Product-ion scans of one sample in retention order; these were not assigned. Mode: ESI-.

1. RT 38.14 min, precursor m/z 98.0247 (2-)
mass/charge  abundance (%)
112.466  1
110.494  1
98.025  100
93.686  1
75.085  1
72.762  1
70.029  1
61.629  1
59.669  1
52.892  1

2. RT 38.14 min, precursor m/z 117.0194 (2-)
mass/charge  abundance (%)
117.019  26
99.009  9
73.029  100
71.050  1
59.013  3

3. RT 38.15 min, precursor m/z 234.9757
mass/charge  abundance (%)
207.953  1
175.963  7
131.973  10
59.013  100

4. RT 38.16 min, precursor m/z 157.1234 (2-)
mass/charge  abundance (%)
162.608  2
157.123  100
139.076  9
114.989  2
113.746  2
113.097  12
113.061  3
97.066  7
75.008  11
59.013  3

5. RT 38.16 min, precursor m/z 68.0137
mass/charge  abundance (%)
68.014  100
65.998  2
65.987  1
50.003  58

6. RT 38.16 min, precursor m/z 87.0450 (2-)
mass/charge  abundance (%)
95.044  5
87.045  100
82.985  5
74.641  5
73.588  5
63.346  5
62.217  4
58.906  5
50.989  5

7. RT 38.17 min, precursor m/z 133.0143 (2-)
mass/charge  abundance (%)
133.014  46
115.004  100
89.024  6
76.970  1
75.008  3
72.993  10
71.013  43
59.013  3

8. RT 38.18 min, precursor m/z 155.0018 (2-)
mass/charge  abundance (%)
172.958  100
161.557  60
161.075  51
140.697  53
128.274  55
115.651  50
113.061  68
112.395  51
111.082  59
72.993  72

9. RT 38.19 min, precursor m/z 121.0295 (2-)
mass/charge  abundance (%)
121.030  100
93.035  5
84.664  1
82.148  1
58.418  1
57.446  1
50.579  1

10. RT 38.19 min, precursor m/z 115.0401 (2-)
mass/charge  abundance (%)
126.405  2
115.040  56
97.029  12
92.035  2
75.008  2
73.040  4
71.050  100
71.013  13
69.034  3
59.013  15

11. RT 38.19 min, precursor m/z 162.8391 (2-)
mass/charge  abundance (%)
177.133  2
169.203  2
162.839  100
147.893  3
119.050  11
113.064  2
92.574  2
71.404  2
63.781  2
61.636  2

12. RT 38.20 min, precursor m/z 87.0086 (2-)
mass/charge  abundance (%)
101.281  11
99.965  13
96.133  12
91.634  19
91.069  11
87.009  100
83.479  11
73.477  12
70.740  12
63.930  12

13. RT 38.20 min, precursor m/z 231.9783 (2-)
mass/charge  abundance (%)
252.616  2
209.417  1
197.662  2
187.989  7
179.572  2
170.877  2
121.431  1
120.237  1
91.633  2
59.013  100

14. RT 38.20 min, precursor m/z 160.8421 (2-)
mass/charge  abundance (%)
166.686  2
160.842  100
117.579  2
115.423  2
109.067  3
102.595  2
84.743  2
73.029  3
71.959  2
59.013  4

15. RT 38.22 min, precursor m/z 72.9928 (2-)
mass/charge  abundance (%)
89.220  1
88.522  1
72.993  100
68.933  1
61.797  1
61.475  1
57.744  1
53.189  1

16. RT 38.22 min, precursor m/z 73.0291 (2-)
mass/charge  abundance (%)
89.824  1
75.997  1
74.831  1
73.029  100
70.667  1
57.518  1
57.045  1
56.596  1
54.142  1
52.911  1

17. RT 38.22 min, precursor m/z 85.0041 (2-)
mass/charge  abundance (%)
88.389  2
85.004  100
71.737  2
67.503  1
66.997  2
62.726  2
60.806  1
57.993  8
57.023  1
55.568  2

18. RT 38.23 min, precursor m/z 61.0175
mass/charge  abundance (%)
61.018  100
60.993  4
60.988  8

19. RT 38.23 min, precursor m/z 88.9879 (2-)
mass/charge  abundance (%)
90.540  5
88.988  42
86.172  5
76.092  5
71.013  6
62.975  4
60.993  52
59.013  100
53.252  4
52.851  4

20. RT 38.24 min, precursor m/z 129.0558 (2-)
mass/charge  abundance (%)
148.985  3
141.671  4
129.056  100
111.045  28
106.179  3
85.066  19
85.029  18
83.050  15
59.013  51
57.034  21

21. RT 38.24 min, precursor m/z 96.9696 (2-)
mass/charge  abundance (%)
96.970  20
78.959  100

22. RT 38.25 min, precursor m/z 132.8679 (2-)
mass/charge  abundance (%)
132.868  47
115.004  100
89.024  7
75.008  1
72.993  9
71.013  45
59.013  2

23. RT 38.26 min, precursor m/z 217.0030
mass/charge  abundance (%)
217.003  8
174.993  41
59.013  100

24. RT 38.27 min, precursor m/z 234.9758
mass/charge  abundance (%)
175.963  7
131.973  9
130.965  2
59.013  100

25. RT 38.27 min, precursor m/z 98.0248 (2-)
mass/charge  abundance (%)
104.530  1
98.025  100
93.915  1
93.199  1
92.947  1
91.633  1
90.597  1
71.145  1
71.013  1
50.339  1

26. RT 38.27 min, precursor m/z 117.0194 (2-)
mass/charge  abundance (%)
117.019  28
99.009  9
73.029  100
71.050  2
59.013  3

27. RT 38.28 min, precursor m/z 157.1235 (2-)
mass/charge  abundance (%)
164.496  2
157.124  100
145.435  2
139.077  4
113.097  9
113.061  3
100.655  2
97.066  8
75.008  10
59.013  9

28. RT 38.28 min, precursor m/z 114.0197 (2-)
mass/charge  abundance (%)
114.020  35
106.916  6
101.523  5
96.009  100
72.993  11
72.009  29
63.504  5
62.197  4
60.274  5
52.019  10

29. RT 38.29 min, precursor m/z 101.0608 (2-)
mass/charge  abundance (%)
115.097  3
101.061  100
93.590  3
92.079  3
82.555  4
68.697  3
57.034  25

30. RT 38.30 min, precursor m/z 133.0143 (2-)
mass/charge  abundance (%)
133.014  43
115.004  100
89.024  8
72.993  8
71.013  41
59.013  4

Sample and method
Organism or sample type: Mus musculus
Mass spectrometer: Thermo Exactive Plus Orbitrap
Sample: method: HILIC, negative mode; treatment: cystine starvation; material: bone marrow-derived macrophages; genotype: wild type; time: 9 h; chromatography: HILIC; XBridge BEH Amide (150 x 2.1mm, 2.5um)
Study: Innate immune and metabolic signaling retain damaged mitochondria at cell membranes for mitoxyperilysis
